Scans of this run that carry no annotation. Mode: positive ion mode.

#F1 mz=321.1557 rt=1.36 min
303.1452	100
321.1564	41
304.1485	14

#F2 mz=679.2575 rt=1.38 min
365.1390	100
337.1082	53
366.1446	22
338.1116	10
339.1195	2
243.0941	2

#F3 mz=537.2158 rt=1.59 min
337.1082	100
225.1124	20
338.1116	20
223.0965	5
339.1167	2
365.1398	2
226.1171	2
337.0422	1
149.0619	1

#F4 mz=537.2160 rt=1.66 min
337.1087	100
338.1129	21
225.1144	11
223.0996	2
225.0824	2
365.1357	1
339.1156	1

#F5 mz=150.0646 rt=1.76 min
105.0366	100
95.0509	32
77.0413	26
106.0426	8
109.0535	5

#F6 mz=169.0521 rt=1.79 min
111.0093	100
141.0554	43
126.0335	38
84.9629	7
69.0003	6
169.0540	5
109.0308	5
112.0132	4
98.0359	4
81.0358	3
124.0164	3

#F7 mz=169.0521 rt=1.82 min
111.0095	100
126.0331	40
141.0564	38
69.0002	8
84.9639	6
112.0122	6
109.0296	4
124.0197	4
142.0575	3
127.0345	3

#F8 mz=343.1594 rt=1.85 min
105.0349	100
163.0780	94
181.0504	24
164.0811	9
106.0375	8
149.0636	5
218.0507	4

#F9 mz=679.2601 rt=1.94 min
365.1418	100
337.1103	47
366.1438	27
338.1168	10
467.1946	3
367.1493	2
339.1107	2
149.0629	2
513.1534	1

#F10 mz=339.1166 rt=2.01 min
337.1095	100
105.0349	18
163.0796	16
339.1170	8
197.0165	5

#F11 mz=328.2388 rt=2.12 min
149.0625	100
105.0359	37
133.0870	11
89.0600	7
283.1733	6
149.0350	6
221.0696	5
215.0259	5

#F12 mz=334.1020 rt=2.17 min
149.0624	100
105.0358	25
150.0654	10
106.0379	3
261.0295	2
179.0089	2
215.0231	2
197.0184	2
167.0744	1
95.0497	1

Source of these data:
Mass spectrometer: maXis
Sample: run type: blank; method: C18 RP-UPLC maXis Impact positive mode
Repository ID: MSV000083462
